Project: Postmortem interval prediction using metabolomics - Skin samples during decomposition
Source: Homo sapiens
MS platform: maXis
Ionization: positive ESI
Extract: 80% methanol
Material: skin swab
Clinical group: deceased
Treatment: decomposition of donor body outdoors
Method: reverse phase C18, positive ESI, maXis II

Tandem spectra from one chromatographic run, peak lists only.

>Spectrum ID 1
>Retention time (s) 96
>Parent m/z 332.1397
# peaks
[149.0592 1.00]  [150.0494 0.31]  [167.0736 0.19]  [182.0935 0.20]  [244.1405 0.20]
[259.1068 0.17]  [285.0630 0.19]  [312.0392 0.19]  [330.1721 0.16]  [332.1352 0.18]
END

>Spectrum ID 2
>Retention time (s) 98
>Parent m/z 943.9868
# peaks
[233.0839 0.11]  [353.9980 0.12]  [383.0667 0.16]  [440.9453 0.15]  [590.9598 0.15]
[596.9881 0.12]  [782.9908 0.14]  [790.0001 0.12]  [797.5124 0.14]  [943.9853 1.00]
END

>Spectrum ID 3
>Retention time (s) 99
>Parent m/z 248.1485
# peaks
[98.0629 0.31]  [116.0738 0.29]  [168.0639 0.34]  [170.1143 1.00]  [202.1347 0.30]
[209.0774 0.29]  [212.1301 0.43]  [213.1184 0.27]  [217.0095 0.26]  [230.1426 0.41]
END

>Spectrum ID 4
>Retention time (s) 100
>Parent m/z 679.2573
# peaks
[324.0927 0.04]  [337.1035 0.50]  [338.0590 0.04]  [338.0927 0.08]  [339.1158 0.04]
[365.0559 0.09]  [365.1366 1.00]  [366.1058 0.11]  [366.1424 0.21]  [367.1420 0.12]
END

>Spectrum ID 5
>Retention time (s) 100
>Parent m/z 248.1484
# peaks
[96.0447 0.39]  [166.1183 0.36]  [168.1419 0.32]  [170.1168 1.00]  [171.0450 0.25]
[181.0510 0.23]  [188.0699 0.36]  [212.1255 0.78]  [213.1289 0.25]  [230.1334 0.28]
END

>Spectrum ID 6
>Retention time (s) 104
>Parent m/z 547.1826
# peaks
[204.0519 0.08]  [231.1730 0.12]  [233.0801 0.22]  [235.0837 0.07]  [337.0349 0.13]
[337.1042 1.00]  [338.1073 0.16]  [365.1147 0.07]  [501.1076 0.06]  [544.1556 0.06]
END

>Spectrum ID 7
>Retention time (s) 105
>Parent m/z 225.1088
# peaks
[131.0639 0.16]  [184.1846 0.15]  [225.1107 1.00]
END

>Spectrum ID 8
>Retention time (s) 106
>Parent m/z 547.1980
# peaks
[175.9855 0.07]  [233.0748 0.22]  [299.1078 0.07]  [300.0887 0.07]  [311.0941 0.08]
[337.0283 0.07]  [337.0486 0.07]  [337.1031 1.00]  [338.1119 0.20]  [339.1116 0.08]
END

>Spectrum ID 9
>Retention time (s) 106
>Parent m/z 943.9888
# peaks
[258.9884 0.13]  [415.9093 0.16]  [450.0345 0.16]  [470.9892 0.12]  [480.4881 0.14]
[505.1729 0.12]  [623.8141 0.13]  [643.1231 0.12]  [903.0351 0.13]  [944.0004 1.00]
END

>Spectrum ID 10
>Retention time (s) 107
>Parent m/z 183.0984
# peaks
[125.9507 0.14]  [137.0634 0.10]  [139.0960 0.27]  [141.9582 0.04]  [166.0516 0.38]
[166.0965 0.21]  [167.1054 0.16]  [183.0983 1.00]
END

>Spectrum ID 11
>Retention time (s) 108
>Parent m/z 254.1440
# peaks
[110.0516 0.45]  [110.0703 0.88]  [156.0832 1.00]  [156.1309 0.35]  [167.0310 0.35]
[180.9411 0.32]  [181.0551 0.32]  [181.1531 0.45]  [201.1696 0.45]  [237.2059 0.50]
END

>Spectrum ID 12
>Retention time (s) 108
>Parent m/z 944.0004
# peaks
[255.0261 0.90]  [285.1505 0.75]  [291.9647 0.92]  [369.9057 1.00]  [371.1790 0.63]
[491.1235 0.93]  [519.0718 0.95]  [540.0775 0.60]  [657.9627 1.00]  [671.1885 0.73]
END

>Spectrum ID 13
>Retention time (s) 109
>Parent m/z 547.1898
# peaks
[143.0742 0.10]  [216.0480 0.10]  [233.0446 0.12]  [233.0875 0.12]  [261.0383 0.10]
[337.0999 1.00]  [338.1075 0.58]  [365.1046 0.09]  [365.1424 0.12]  [407.0196 0.14]
END

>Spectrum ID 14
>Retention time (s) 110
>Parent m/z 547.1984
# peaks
[173.1048 0.10]  [233.0766 0.18]  [235.0206 0.10]  [309.0109 0.11]  [317.0022 0.10]
[327.0859 0.15]  [337.1031 1.00]  [338.0812 0.18]  [338.1096 0.11]  [531.1797 0.10]
END

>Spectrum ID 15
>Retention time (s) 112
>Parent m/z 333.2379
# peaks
[105.0120 0.14]  [149.0581 1.00]  [174.1188 0.14]  [220.9906 0.13]  [252.1054 0.13]
[257.1761 0.16]  [262.0742 0.14]  [262.1534 0.16]  [263.1723 0.13]  [333.2331 0.37]
END

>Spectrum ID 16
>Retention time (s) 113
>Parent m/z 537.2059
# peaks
[187.0074 0.04]  [223.0917 0.11]  [224.0989 0.04]  [225.1080 0.08]  [279.0876 0.04]
[301.1183 0.04]  [337.0990 1.00]  [338.1061 0.21]  [365.1423 0.07]  [426.1324 0.03]
END

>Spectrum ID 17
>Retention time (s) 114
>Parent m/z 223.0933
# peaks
[90.0609 0.04]  [119.0903 0.03]  [121.0639 0.06]  [123.0822 0.03]  [164.0723 0.04]
[166.1197 0.04]  [187.0619 0.04]  [205.0953 0.04]  [206.0814 0.05]  [223.0923 1.00]
END

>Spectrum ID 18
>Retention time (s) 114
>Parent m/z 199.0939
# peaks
[99.0283 0.09]  [109.0650 0.03]  [111.0464 0.08]  [123.0830 0.06]  [163.0742 0.10]
[172.0759 0.08]  [182.0617 0.12]  [183.0969 0.06]  [199.0932 1.00]
END

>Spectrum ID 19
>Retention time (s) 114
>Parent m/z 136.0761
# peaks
[91.0543 1.00]  [92.0466 0.14]  [119.0530 0.10]
END

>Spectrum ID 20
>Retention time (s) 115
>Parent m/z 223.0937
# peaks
[121.0629 0.02]  [136.1710 0.02]  [164.0710 0.02]  [165.0749 0.02]  [177.0865 0.02]
[182.0589 0.02]  [186.0467 0.02]  [204.1398 0.02]  [217.0823 0.02]  [223.0928 1.00]
END

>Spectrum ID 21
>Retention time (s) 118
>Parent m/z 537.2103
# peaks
[223.0927 0.03]  [224.0975 0.02]  [225.0580 0.03]  [225.1076 0.18]  [336.6964 0.03]
[337.1040 1.00]  [338.1048 0.26]  [339.1017 0.04]  [365.1293 0.04]  [534.1953 0.03]
END

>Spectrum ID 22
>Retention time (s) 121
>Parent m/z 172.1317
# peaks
[112.0919 0.13]  [112.1078 0.15]  [130.1209 0.11]  [139.0538 0.09]  [139.0781 0.09]
[143.9811 0.13]  [150.0150 0.11]  [155.1120 0.10]  [162.0148 0.11]  [172.1310 1.00]
END

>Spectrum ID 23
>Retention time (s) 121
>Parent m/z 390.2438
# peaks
[172.1262 0.18]  [173.1346 0.07]  [188.1196 0.08]  [189.1230 0.05]  [190.1439 1.00]
[191.0719 0.10]  [191.1461 0.13]  [223.0946 0.09]  [233.0719 0.05]  [273.0662 0.06]
END

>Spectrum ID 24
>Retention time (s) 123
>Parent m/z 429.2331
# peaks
[127.0969 0.22]  [159.0820 0.20]  [181.0555 0.23]  [190.1276 0.39]  [190.1460 0.86]
[197.1355 0.32]  [215.1398 1.00]  [265.1414 0.45]  [413.2113 0.22]  [429.2339 0.31]
END

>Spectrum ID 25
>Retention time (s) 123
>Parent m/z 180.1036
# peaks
[89.0618 0.64]  [121.0624 1.00]  [122.0729 0.45]  [139.0920 0.46]  [153.0885 0.49]
END

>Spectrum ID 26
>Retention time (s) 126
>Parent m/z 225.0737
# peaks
[161.0856 0.10]  [165.0522 0.08]  [165.0924 0.07]  [175.0336 0.06]  [181.0729 0.08]
[207.1367 0.14]  [208.1008 0.08]  [209.0800 0.11]  [223.0973 0.08]  [225.0745 1.00]
END

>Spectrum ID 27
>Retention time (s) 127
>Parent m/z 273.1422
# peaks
[91.0497 0.48]  [97.0624 0.54]  [129.0437 0.67]  [143.0578 1.00]  [151.0777 0.48]
[153.0963 0.49]  [171.0826 0.47]  [214.1468 0.62]  [238.1376 0.48]  [257.0789 0.52]
END

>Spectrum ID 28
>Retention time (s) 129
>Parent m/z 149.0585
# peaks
[105.0354 0.40]  [149.0586 1.00]
END

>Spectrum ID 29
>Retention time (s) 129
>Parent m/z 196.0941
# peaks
[99.0442 0.16]  [105.0313 0.12]  [113.9475 0.10]  [137.0620 0.14]  [153.1301 0.10]
[154.0870 0.12]  [179.0912 0.11]  [179.1646 0.15]  [196.0951 1.00]
END

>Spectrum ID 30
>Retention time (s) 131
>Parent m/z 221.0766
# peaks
[101.0537 1.00]  [130.9898 0.93]  [171.0846 0.47]  [176.0721 0.66]  [178.0273 0.62]
[181.0185 0.78]  [196.0687 0.48]  [205.0723 0.63]  [205.1449 0.71]  [211.0264 0.52]
END

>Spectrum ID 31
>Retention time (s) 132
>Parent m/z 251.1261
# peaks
[91.0375 0.53]  [95.0850 1.00]  [105.0704 0.84]  [161.0645 0.73]  [163.0766 0.63]
[167.0352 0.89]  [174.0914 0.93]  [179.1016 0.70]  [235.1026 0.77]  [247.0812 0.61]
END

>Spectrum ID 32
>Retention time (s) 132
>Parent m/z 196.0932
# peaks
[99.0319 0.17]  [107.0788 0.43]  [125.0601 0.26]  [149.0459 0.23]  [151.0361 0.49]
[151.1728 0.12]  [179.0489 0.32]  [196.0919 1.00]
END

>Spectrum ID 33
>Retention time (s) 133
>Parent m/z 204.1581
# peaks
[95.0899 0.09]  [123.0781 0.14]  [126.1229 0.10]  [142.1227 0.09]  [151.0778 0.09]
[169.0781 0.23]  [186.1283 0.09]  [186.1520 0.07]  [187.0955 0.41]  [204.1562 1.00]
END

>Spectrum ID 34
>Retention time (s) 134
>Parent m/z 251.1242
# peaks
[83.0888 0.04]  [105.0751 0.06]  [123.0846 0.06]  [173.1338 0.04]  [215.0893 0.05]
[217.1098 0.04]  [223.1127 0.08]  [233.0834 0.04]  [235.1015 0.05]  [251.1212 1.00]
END

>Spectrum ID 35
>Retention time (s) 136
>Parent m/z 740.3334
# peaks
[184.1330 0.12]  [185.0816 0.03]  [214.1423 0.04]  [226.1413 0.05]  [260.1474 0.13]
[261.1509 0.03]  [262.1624 1.00]  [263.1258 0.05]  [263.1642 0.14]  [501.1688 0.03]
END

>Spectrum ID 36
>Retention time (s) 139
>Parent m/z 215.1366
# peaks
[100.1047 0.17]  [102.0548 0.41]  [109.0651 0.16]  [139.0795 0.18]  [155.1009 0.18]
[170.1500 0.21]  [179.0621 0.18]  [181.0853 0.16]  [199.1025 0.15]  [215.1339 1.00]
END

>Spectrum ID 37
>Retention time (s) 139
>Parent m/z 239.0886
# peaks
[107.0930 0.15]  [121.1015 0.08]  [159.0829 0.09]  [178.0702 0.09]  [196.0756 0.11]
[205.0670 0.08]  [211.1146 0.11]  [214.9049 0.12]  [221.1110 0.11]  [239.0873 1.00]
END

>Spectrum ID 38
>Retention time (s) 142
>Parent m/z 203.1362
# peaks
[114.1341 0.30]  [126.1257 0.18]  [144.0910 0.16]  [144.1384 0.20]  [158.1203 0.34]
[166.1181 0.22]  [175.0439 0.16]  [184.1675 0.17]  [185.1698 0.53]  [203.1380 1.00]
END

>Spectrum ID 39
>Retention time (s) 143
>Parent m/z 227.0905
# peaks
[123.0698 0.07]  [149.0374 0.06]  [155.0703 0.15]  [167.0763 0.08]  [167.0998 0.07]
[181.0495 0.49]  [209.0896 0.07]  [209.1158 0.06]  [209.1599 0.10]  [227.0886 1.00]
END

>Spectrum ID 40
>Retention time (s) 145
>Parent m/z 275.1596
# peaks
[88.0414 0.04]  [168.1333 0.04]  [189.1144 0.03]  [196.1329 0.05]  [198.1473 0.06]
[214.1466 0.06]  [216.1613 0.09]  [258.1765 0.07]  [273.1823 0.07]  [275.1586 1.00]
END

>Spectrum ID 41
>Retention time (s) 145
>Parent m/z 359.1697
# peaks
[105.0300 0.12]  [124.0879 0.15]  [163.0743 0.36]  [170.0937 0.43]  [179.0618 0.09]
[197.0844 0.10]  [225.1030 0.07]  [238.0795 0.33]  [357.1974 0.26]  [359.1740 1.00]
END

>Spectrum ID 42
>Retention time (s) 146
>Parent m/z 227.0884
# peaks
[96.0511 0.06]  [112.0698 0.05]  [125.0615 0.05]  [153.0372 0.06]  [207.1496 0.05]
[208.1553 0.09]  [210.1208 0.05]  [211.1379 0.06]  [225.1619 0.07]  [227.0886 1.00]
END

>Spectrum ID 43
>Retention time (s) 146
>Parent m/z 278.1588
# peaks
[108.0435 0.19]  [124.0870 0.19]  [156.0123 0.45]  [200.1340 0.19]  [202.1198 0.19]
[204.0437 0.75]  [261.1386 0.24]  [276.1813 0.72]  [276.2164 0.24]  [278.1619 1.00]
END

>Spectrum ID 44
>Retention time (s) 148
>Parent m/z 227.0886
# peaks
[100.0437 0.14]  [153.0517 0.29]  [181.1155 0.19]  [182.1594 0.14]  [208.1034 0.18]
[209.1171 0.17]  [209.1329 0.17]  [209.1745 0.13]  [210.1901 0.14]  [227.0892 1.00]
END

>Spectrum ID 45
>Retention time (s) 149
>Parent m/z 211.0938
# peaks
[109.0675 0.14]  [149.0382 0.15]  [149.0616 0.32]  [165.0899 0.15]  [170.1236 0.13]
[171.1015 0.19]  [179.1168 0.16]  [192.0523 0.20]  [193.0711 0.24]  [211.0917 1.00]
END

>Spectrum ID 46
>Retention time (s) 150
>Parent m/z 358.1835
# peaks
[157.0577 0.31]  [163.0362 0.09]  [163.0682 0.17]  [172.0596 1.00]  [312.1737 0.20]
[313.1787 0.13]  [314.1338 0.10]  [356.1702 0.13]  [356.2857 0.09]  [358.1794 0.86]
END

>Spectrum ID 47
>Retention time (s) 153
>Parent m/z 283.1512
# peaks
[121.0685 0.05]  [165.0821 0.02]  [237.1181 0.03]  [247.0625 0.03]  [265.1112 0.07]
[265.1425 0.14]  [266.1364 0.03]  [281.1384 0.10]  [281.1733 0.03]  [283.1503 1.00]
END

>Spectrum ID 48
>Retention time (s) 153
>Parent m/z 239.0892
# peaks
[83.0897 0.11]  [93.0650 0.12]  [99.0475 0.11]  [109.0681 0.10]  [125.0467 0.10]
[163.0092 0.11]  [163.0791 0.30]  [191.1133 0.11]  [205.1262 0.10]  [239.0896 1.00]
END

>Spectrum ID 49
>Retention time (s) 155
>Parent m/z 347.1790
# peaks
[90.0581 0.06]  [157.0615 0.06]  [285.2140 0.06]  [288.2168 0.05]  [303.2264 0.06]
[310.1966 0.05]  [329.2203 0.05]  [345.1416 0.05]  [345.2050 0.08]  [347.1790 1.00]
END

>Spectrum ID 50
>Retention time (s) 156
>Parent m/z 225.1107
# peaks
[92.0586 0.10]  [94.0358 0.10]  [161.0895 0.08]  [165.0966 0.10]  [170.0231 0.09]
[180.1107 0.09]  [207.0919 0.09]  [208.1422 0.10]  [208.1680 0.10]  [225.1109 1.00]
END

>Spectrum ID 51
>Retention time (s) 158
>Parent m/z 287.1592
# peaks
[90.0551 0.02]  [111.0549 0.03]  [157.0289 0.01]  [157.0603 0.11]  [158.0612 0.01]
[184.1281 0.01]  [214.1248 0.01]  [285.1058 0.01]  [285.1292 0.03]  [287.1596 1.00]
END

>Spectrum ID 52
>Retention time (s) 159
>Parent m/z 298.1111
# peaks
[166.0266 0.19]  [166.0545 0.40]  [183.0711 0.11]  [234.0675 0.14]  [234.1077 0.98]
[252.1496 0.11]  [279.1719 0.15]  [280.0929 0.25]  [296.1472 0.12]  [298.1150 1.00]
END

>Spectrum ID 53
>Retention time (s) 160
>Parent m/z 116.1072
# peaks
[116.0780 0.07]  [116.1069 1.00]  [116.1643 0.01]
END

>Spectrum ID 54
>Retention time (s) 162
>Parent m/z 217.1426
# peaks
[101.0251 0.13]  [124.9981 0.12]  [137.0975 0.14]  [143.1137 0.14]  [160.0370 0.16]
[173.0818 0.16]  [173.1090 0.12]  [198.1722 0.12]  [200.1458 0.12]  [217.1451 1.00]
END

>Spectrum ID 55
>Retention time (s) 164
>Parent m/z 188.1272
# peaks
[81.0696 0.16]  [97.1052 0.16]  [118.0901 1.00]  [127.0663 0.14]  [128.0989 0.13]
[132.0801 0.14]  [135.9682 0.18]  [142.1223 0.98]  [170.1154 0.55]  [188.1257 0.91]
END

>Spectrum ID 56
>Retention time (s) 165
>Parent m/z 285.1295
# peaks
[109.1058 0.04]  [233.0732 0.04]  [240.1936 0.04]  [266.1410 0.04]  [267.1224 0.05]
[269.1775 0.08]  [269.2222 0.04]  [283.1135 0.04]  [283.1517 0.15]  [285.1309 1.00]
END

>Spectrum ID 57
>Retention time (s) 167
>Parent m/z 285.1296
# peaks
[94.0728 0.03]  [95.0814 0.04]  [137.1345 0.03]  [153.0930 0.04]  [183.1070 0.03]
[233.0685 0.05]  [234.1191 0.03]  [251.1310 0.04]  [283.1534 0.17]  [285.1306 1.00]
END

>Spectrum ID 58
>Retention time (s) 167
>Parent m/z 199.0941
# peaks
[97.0664 0.15]  [99.0076 0.09]  [121.0629 0.09]  [135.0819 0.16]  [139.0495 0.10]
[142.1260 0.09]  [165.0862 0.08]  [181.0858 0.11]  [183.1222 0.10]  [199.0934 1.00]
END

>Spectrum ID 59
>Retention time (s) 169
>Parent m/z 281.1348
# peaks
[137.0393 0.08]  [183.0963 0.12]  [204.1012 0.07]  [209.1177 0.11]  [210.0937 0.07]
[225.1120 0.09]  [262.1734 0.09]  [263.1703 0.08]  [265.1376 0.13]  [281.1326 1.00]
END

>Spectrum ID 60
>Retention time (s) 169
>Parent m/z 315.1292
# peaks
[105.0349 0.12]  [130.0890 0.10]  [149.0593 1.00]  [150.0648 0.15]  [159.1003 0.06]
[253.1313 0.05]  [275.0687 0.04]  [277.1061 0.07]  [279.1317 0.04]  [313.1255 0.07]
END

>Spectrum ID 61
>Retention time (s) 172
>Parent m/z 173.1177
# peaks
[95.0876 0.21]  [103.0502 0.19]  [104.0679 0.22]  [109.0990 0.40]  [112.0805 0.22]
[113.0593 0.15]  [154.1184 0.21]  [155.1045 0.44]  [157.1461 0.20]  [173.1146 1.00]
END

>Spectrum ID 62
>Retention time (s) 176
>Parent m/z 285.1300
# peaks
[114.0667 0.09]  [154.1142 0.09]  [177.1107 0.12]  [203.1006 0.10]  [248.1348 0.09]
[249.1276 0.11]  [267.1401 0.09]  [283.1159 0.66]  [283.1841 0.11]  [285.1315 1.00]
END

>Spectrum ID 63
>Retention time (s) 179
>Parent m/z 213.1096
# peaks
[99.0769 0.89]  [105.0287 0.69]  [109.1015 0.77]  [140.1068 0.75]  [153.0856 0.88]
[167.0981 0.73]  [168.1160 0.65]  [195.0992 1.00]  [197.1047 0.91]  [203.0345 0.99]
END

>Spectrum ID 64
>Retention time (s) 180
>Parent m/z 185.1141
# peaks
[95.0857 0.02]  [108.0917 0.02]  [120.9828 0.03]  [130.1260 0.05]  [138.0954 0.03]
[139.1117 0.05]  [154.0888 0.02]  [163.1169 0.02]  [167.0775 0.02]  [185.1146 1.00]
END

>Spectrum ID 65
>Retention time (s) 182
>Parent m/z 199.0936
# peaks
[97.0953 0.10]  [105.0707 0.12]  [111.0027 0.10]  [125.0958 0.19]  [130.1282 0.18]
[134.1026 0.15]  [152.1145 0.14]  [155.0680 0.10]  [167.0674 0.13]  [199.0961 1.00]
END

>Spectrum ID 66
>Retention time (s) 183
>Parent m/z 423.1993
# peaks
[167.0710 1.00]  [168.0762 0.14]  [237.1049 0.13]  [251.1140 0.13]  [277.1001 0.19]
[295.1125 0.14]  [355.1604 0.15]  [407.2041 0.20]  [421.1669 0.14]  [421.2011 0.15]
END

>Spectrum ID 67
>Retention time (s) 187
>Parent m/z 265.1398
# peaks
[107.0810 0.02]  [167.1106 0.02]  [173.0560 0.06]  [205.0857 0.03]  [209.1157 0.05]
[213.1308 0.02]  [225.1147 0.02]  [229.1357 0.05]  [249.1456 0.05]  [265.1393 1.00]
END

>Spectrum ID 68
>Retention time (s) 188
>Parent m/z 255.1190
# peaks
[131.0698 0.04]  [167.1337 0.03]  [169.0876 0.03]  [194.0112 0.03]  [195.0961 0.03]
[237.1134 0.08]  [238.1279 0.04]  [238.1598 0.04]  [238.1822 0.07]  [255.1193 1.00]
END

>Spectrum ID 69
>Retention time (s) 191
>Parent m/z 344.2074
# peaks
[95.0511 0.07]  [105.0336 0.09]  [154.1248 0.08]  [163.0753 0.46]  [172.1332 1.00]
[173.1148 0.06]  [326.2332 0.06]  [328.2321 0.07]  [342.1586 0.07]  [342.2625 0.16]
END

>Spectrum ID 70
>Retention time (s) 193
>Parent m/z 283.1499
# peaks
[97.1111 0.06]  [152.1138 0.06]  [183.0970 0.05]  [195.1374 0.06]  [209.1955 0.05]
[265.1443 0.17]  [267.1514 0.05]  [281.1437 0.14]  [281.1836 0.07]  [283.1501 1.00]
END

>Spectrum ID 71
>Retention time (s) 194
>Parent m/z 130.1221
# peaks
[88.0722 0.03]  [130.1234 1.00]
END

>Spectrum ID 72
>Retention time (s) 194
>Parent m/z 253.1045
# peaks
[99.0494 0.50]  [105.0537 0.29]  [155.1223 0.24]  [162.1318 0.30]  [192.0793 0.27]
[229.0706 0.30]  [235.1055 0.25]  [235.1328 0.50]  [251.1223 0.36]  [253.1061 1.00]
END

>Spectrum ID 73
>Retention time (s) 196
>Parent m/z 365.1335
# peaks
[165.0955 0.10]  [195.0951 0.45]  [237.1234 0.07]  [237.1493 0.07]  [291.1813 0.07]
[309.1811 0.08]  [310.1948 0.08]  [363.1862 0.19]  [363.2432 0.12]  [365.1292 1.00]
END

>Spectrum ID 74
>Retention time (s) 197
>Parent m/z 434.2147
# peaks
[167.0621 0.03]  [225.1503 0.04]  [230.0622 0.05]  [233.0784 1.00]  [234.0809 0.14]
[239.0067 0.03]  [283.0251 0.08]  [285.0658 0.05]  [414.2465 0.04]  [432.2509 0.03]
END

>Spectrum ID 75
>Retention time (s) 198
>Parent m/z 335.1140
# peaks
[105.0323 0.67]  [197.0149 0.30]  [207.0562 0.16]  [230.0701 1.00]  [249.0428 0.18]
[267.0547 0.16]  [285.0646 0.39]  [286.0637 0.19]  [333.2063 0.23]  [333.2380 0.20]
END

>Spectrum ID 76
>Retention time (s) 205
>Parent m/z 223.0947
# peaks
[95.0435 0.08]  [99.0499 0.08]  [121.0515 0.08]  [121.0662 0.16]  [139.0931 0.08]
[158.1335 0.08]  [161.0941 0.10]  [174.1271 0.09]  [205.1203 0.08]  [223.0914 1.00]
END

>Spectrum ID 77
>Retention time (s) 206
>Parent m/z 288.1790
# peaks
[118.0891 0.51]  [143.0835 0.62]  [167.0752 0.47]  [224.1668 0.54]  [242.1698 1.00]
[242.1822 0.94]  [252.1597 0.47]  [269.1289 0.47]  [270.1738 0.93]  [271.1274 0.50]
END

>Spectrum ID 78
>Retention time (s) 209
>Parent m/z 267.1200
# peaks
[215.0732 0.03]  [218.0818 0.03]  [229.1278 0.03]  [233.1231 0.04]  [249.1465 0.03]
[251.1604 0.05]  [265.0967 0.04]  [265.1332 0.05]  [265.1587 0.03]  [267.1192 1.00]
END

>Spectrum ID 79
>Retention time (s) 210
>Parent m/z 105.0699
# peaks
[103.0400 0.11]  [105.0693 1.00]
END

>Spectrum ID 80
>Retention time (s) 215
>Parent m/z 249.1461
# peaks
[106.0765 0.06]  [178.0592 0.08]  [190.1105 0.09]  [209.1065 0.08]  [221.0813 0.06]
[230.1517 0.09]  [232.1301 0.12]  [236.0123 0.09]  [247.0819 0.14]  [249.1447 1.00]
END

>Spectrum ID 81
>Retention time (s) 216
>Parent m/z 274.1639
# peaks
[95.0854 0.04]  [105.0717 0.12]  [114.0509 0.03]  [143.1058 0.03]  [174.0742 0.05]
[176.0862 0.03]  [185.1204 0.04]  [188.1304 0.03]  [237.1314 0.03]  [274.1653 1.00]
END

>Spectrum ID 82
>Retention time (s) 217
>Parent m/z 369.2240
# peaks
[99.0424 0.06]  [163.1100 0.05]  [200.1638 0.06]  [245.1139 0.08]  [282.0537 0.06]
[303.2039 0.05]  [367.1339 0.10]  [367.2113 0.62]  [367.2578 0.23]  [369.2263 1.00]
END

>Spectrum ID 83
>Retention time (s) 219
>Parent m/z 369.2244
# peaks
[139.0776 0.06]  [172.1380 0.07]  [183.1032 0.07]  [349.2113 0.07]  [351.2161 0.06]
[367.1298 0.09]  [367.1649 0.13]  [367.2127 0.61]  [367.2541 0.20]  [369.2237 1.00]
END

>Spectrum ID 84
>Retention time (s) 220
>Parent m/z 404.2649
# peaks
[118.0516 0.75]  [173.1141 0.14]  [213.1075 0.23]  [218.1341 0.16]  [230.0836 0.11]
[249.0914 0.10]  [290.1546 0.10]  [291.1677 0.10]  [402.2798 0.19]  [404.2626 1.00]
END

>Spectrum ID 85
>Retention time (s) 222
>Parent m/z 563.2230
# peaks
[249.1055 0.19]  [250.1085 0.03]  [335.1752 0.06]  [337.1031 1.00]  [338.1119 0.13]
[338.1661 0.02]  [338.1894 0.03]  [339.1248 0.02]  [365.1359 0.02]  [561.2830 0.02]
END

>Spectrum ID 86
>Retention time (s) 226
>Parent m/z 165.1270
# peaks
[92.0593 0.05]  [106.0409 0.05]  [124.0828 0.06]  [125.0627 0.06]  [137.1297 0.04]
[147.0945 0.04]  [147.1154 0.18]  [148.0778 0.06]  [148.1284 0.14]  [165.1253 1.00]
END

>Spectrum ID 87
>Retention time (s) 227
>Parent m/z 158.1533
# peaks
[101.0041 0.03]  [113.0597 0.06]  [123.0822 0.08]  [140.1116 0.04]  [141.0916 0.03]
[158.1517 1.00]
END

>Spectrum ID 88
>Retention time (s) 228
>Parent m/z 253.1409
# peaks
[100.9653 0.03]  [130.0616 0.03]  [141.0015 0.03]  [150.1145 0.03]  [159.0509 0.03]
[195.0903 0.05]  [230.1671 0.03]  [235.1624 0.03]  [237.1151 0.04]  [253.1369 1.00]
END

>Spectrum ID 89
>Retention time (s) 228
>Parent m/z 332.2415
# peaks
[149.0603 0.62]  [170.1515 0.99]  [172.1320 0.16]  [186.1069 0.13]  [187.1231 0.17]
[277.2122 0.15]  [296.2242 0.16]  [314.2303 0.56]  [330.2579 0.33]  [332.2430 1.00]
END

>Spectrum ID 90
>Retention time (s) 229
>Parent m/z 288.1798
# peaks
[144.1415 0.04]  [158.1196 0.08]  [172.1403 0.03]  [185.0505 0.04]  [229.1442 0.04]
[270.1753 0.04]  [271.1485 0.04]  [286.1917 0.04]  [286.2209 0.05]  [288.1798 1.00]
END

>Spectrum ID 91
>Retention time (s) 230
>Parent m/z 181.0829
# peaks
[105.0349 0.12]  [105.0681 0.12]  [120.1245 0.03]  [121.0991 0.35]  [135.0716 0.22]
[145.1071 0.12]  [163.0787 0.36]  [164.9231 0.19]  [181.0807 1.00]
END

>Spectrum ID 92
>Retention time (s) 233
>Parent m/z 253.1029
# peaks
[97.0634 0.10]  [178.1173 0.09]  [193.0756 0.09]  [195.1397 0.10]  [196.1684 0.18]
[199.0616 0.09]  [235.1305 0.18]  [236.1541 0.15]  [251.1216 0.09]  [253.1027 1.00]
END

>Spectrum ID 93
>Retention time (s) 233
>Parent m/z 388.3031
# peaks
[102.0881 0.15]  [200.1589 0.68]  [201.1664 0.23]  [202.1751 0.30]  [225.1115 0.14]
[244.1832 0.16]  [311.2229 0.19]  [370.2826 0.14]  [386.2847 0.95]  [388.3057 1.00]
END

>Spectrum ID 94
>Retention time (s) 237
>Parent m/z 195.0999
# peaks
[99.0807 0.93]  [113.0957 0.74]  [114.0717 0.32]  [135.0386 1.00]  [139.0783 0.56]
[149.0862 0.44]  [149.1296 0.72]
END

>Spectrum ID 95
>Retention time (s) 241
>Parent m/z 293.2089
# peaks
[95.0501 0.18]  [119.0822 0.14]  [151.1113 0.15]  [274.2104 0.17]  [275.2005 0.63]
[276.1970 0.17]  [277.1727 0.20]  [277.2141 0.28]  [291.1942 0.16]  [293.2074 1.00]
END

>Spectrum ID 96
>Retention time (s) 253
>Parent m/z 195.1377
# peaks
[81.0733 0.19]  [95.0887 0.52]  [121.0648 0.19]  [133.1026 0.26]  [135.1245 0.26]
[150.1036 0.14]  [160.1172 0.14]  [161.1130 0.15]  [167.1456 0.19]  [195.1406 1.00]
END

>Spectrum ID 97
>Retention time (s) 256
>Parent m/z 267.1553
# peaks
[109.0651 0.04]  [134.0989 0.04]  [153.0927 0.04]  [181.0639 0.05]  [233.1888 0.06]
[242.1976 0.04]  [249.1432 0.06]  [249.1887 0.07]  [251.1943 0.39]  [267.1533 1.00]
END

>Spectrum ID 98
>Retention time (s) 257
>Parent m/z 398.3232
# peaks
[211.1345 0.21]  [212.1980 0.22]  [227.1291 0.32]  [228.2001 0.20]  [272.1884 0.57]
[293.2105 1.00]  [311.2149 0.53]  [396.2148 0.26]  [396.2597 0.38]  [396.2968 0.28]
END

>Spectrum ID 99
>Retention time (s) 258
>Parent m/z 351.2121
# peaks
[180.0913 0.01]  [239.0840 0.02]  [298.2159 0.01]  [333.1838 0.01]  [333.2990 0.01]
[334.2108 0.01]  [335.2222 0.02]  [349.1978 0.09]  [349.2777 0.01]  [351.2118 1.00]
END

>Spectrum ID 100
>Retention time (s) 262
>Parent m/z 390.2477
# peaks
[100.0393 0.09]  [109.0918 0.10]  [118.0499 0.48]  [130.0486 0.13]  [185.1277 0.10]
[189.1101 0.20]  [284.2220 0.10]  [352.2216 0.13]  [388.3028 0.08]  [390.2445 1.00]
END

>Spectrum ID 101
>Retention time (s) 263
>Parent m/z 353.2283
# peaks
[121.0894 0.03]  [184.1332 0.03]  [277.2120 0.06]  [317.2084 0.05]  [335.2542 0.03]
[336.2240 0.03]  [351.1103 0.03]  [351.1407 0.06]  [351.2097 1.00]  [353.2272 0.71]
END

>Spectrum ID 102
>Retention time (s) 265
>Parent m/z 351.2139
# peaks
[109.1033 0.02]  [161.1412 0.02]  [211.0963 0.12]  [251.1319 0.02]  [277.2230 0.02]
[332.2181 0.03]  [333.1841 0.02]  [335.2207 0.03]  [349.1983 0.39]  [351.2124 1.00]
END

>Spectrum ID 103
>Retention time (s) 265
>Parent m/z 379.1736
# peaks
[107.0849 0.10]  [216.1804 0.06]  [267.1155 0.07]  [335.1800 0.62]  [336.2006 0.07]
[361.1719 0.07]  [377.2008 0.13]  [377.2336 0.13]  [377.2794 0.14]  [379.1773 1.00]
END

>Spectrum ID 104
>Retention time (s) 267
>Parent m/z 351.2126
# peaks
[137.1307 0.01]  [225.1114 0.01]  [297.1660 0.01]  [315.2013 0.02]  [316.1994 0.01]
[333.2025 0.02]  [334.1932 0.01]  [349.2023 0.10]  [349.2851 0.02]  [351.2120 1.00]
END

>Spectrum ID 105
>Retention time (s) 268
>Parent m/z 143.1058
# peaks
[125.0890 0.20]  [143.1077 1.00]
END

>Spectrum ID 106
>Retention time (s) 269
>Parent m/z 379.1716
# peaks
[111.0768 0.07]  [190.1751 0.06]  [209.0801 0.06]  [223.1278 0.10]  [277.2062 0.07]
[335.1797 0.28]  [363.2061 0.06]  [377.2054 0.16]  [377.2490 0.14]  [379.1727 1.00]
END

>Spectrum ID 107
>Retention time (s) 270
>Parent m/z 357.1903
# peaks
[99.0798 0.44]  [125.0238 0.29]  [169.0883 0.10]  [170.1875 1.00]  [171.1942 0.10]
[293.2141 0.09]  [320.2240 0.10]  [338.1903 0.09]  [355.2130 0.16]  [355.2725 0.14]
END

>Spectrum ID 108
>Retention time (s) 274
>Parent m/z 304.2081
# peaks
[100.0388 0.59]  [118.0451 1.00]  [130.0317 0.40]  [141.0947 0.47]  [148.0681 0.40]
[160.1193 0.55]  [232.1674 0.54]  [248.1972 0.40]  [258.1871 0.53]  [267.1962 0.43]
END

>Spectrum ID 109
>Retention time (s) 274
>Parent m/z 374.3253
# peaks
[95.0903 0.56]  [194.1117 0.51]  [211.1482 0.58]  [216.1606 1.00]  [228.1657 0.49]
[301.1830 0.49]  [354.2303 0.47]  [372.2399 0.95]  [372.2862 0.89]  [372.3086 0.92]
END

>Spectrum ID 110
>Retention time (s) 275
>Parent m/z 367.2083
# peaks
[181.0823 0.09]  [247.2018 0.10]  [275.1638 0.18]  [275.2000 0.44]  [332.1859 0.09]
[349.2314 0.34]  [350.2380 0.15]  [365.1379 1.00]  [365.1899 0.26]  [367.2103 0.71]
END

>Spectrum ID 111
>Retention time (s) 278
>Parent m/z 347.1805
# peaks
[105.0328 0.19]  [165.0521 0.21]  [197.1146 0.19]  [257.1142 0.14]  [277.2127 0.15]
[293.2024 0.16]  [327.2199 0.20]  [329.1750 0.23]  [345.1698 0.18]  [347.1792 1.00]
END

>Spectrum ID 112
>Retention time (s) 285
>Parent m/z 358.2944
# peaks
[123.0824 0.14]  [151.0761 0.14]  [163.0759 0.12]  [169.0831 0.11]  [187.0968 0.16]
[197.1176 0.12]  [215.1258 0.17]  [222.1142 0.21]  [356.2409 0.20]  [358.2910 1.00]
END

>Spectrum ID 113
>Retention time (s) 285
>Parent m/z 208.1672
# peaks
[93.0650 0.23]  [95.0765 0.13]  [95.0891 0.29]  [133.0993 0.27]  [161.1344 0.15]
[173.0698 0.13]  [173.1402 0.13]  [189.1462 0.17]  [189.1646 0.18]  [208.1706 1.00]
END

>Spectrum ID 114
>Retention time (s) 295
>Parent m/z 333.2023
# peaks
[93.0723 0.04]  [141.1275 0.04]  [149.0600 0.09]  [173.1206 0.04]  [219.1028 0.06]
[251.2331 0.05]  [279.2319 0.22]  [280.2259 0.05]  [331.2010 0.05]  [333.2019 1.00]
END

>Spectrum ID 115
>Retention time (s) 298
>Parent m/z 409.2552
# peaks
[130.0464 0.14]  [193.1392 0.07]  [259.0779 0.08]  [261.2075 0.08]  [319.2292 0.09]
[391.2032 0.09]  [394.2987 0.13]  [407.2069 0.18]  [407.2417 0.25]  [409.2552 1.00]
END

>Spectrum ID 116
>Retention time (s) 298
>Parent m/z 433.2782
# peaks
[137.0163 0.07]  [137.0436 0.44]  [260.2009 0.10]  [311.2175 0.06]  [414.2653 0.08]
[415.2655 0.17]  [416.2836 0.06]  [431.2147 0.07]  [431.2643 0.14]  [433.2795 1.00]
END

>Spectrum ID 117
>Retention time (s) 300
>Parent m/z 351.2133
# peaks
[121.0639 0.10]  [195.1033 0.07]  [219.1319 0.05]  [221.1147 0.09]  [279.1524 0.11]
[293.2126 0.07]  [333.1676 0.05]  [349.1981 0.36]  [349.2931 0.07]  [351.2115 1.00]
END

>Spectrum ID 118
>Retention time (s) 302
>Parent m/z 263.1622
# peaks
[84.0445 0.09]  [95.0268 0.13]  [95.0751 0.12]  [123.0603 0.10]  [163.1001 0.11]
[180.0864 0.14]  [205.0827 0.10]  [245.0718 0.11]  [261.1031 0.23]  [263.1621 1.00]
END
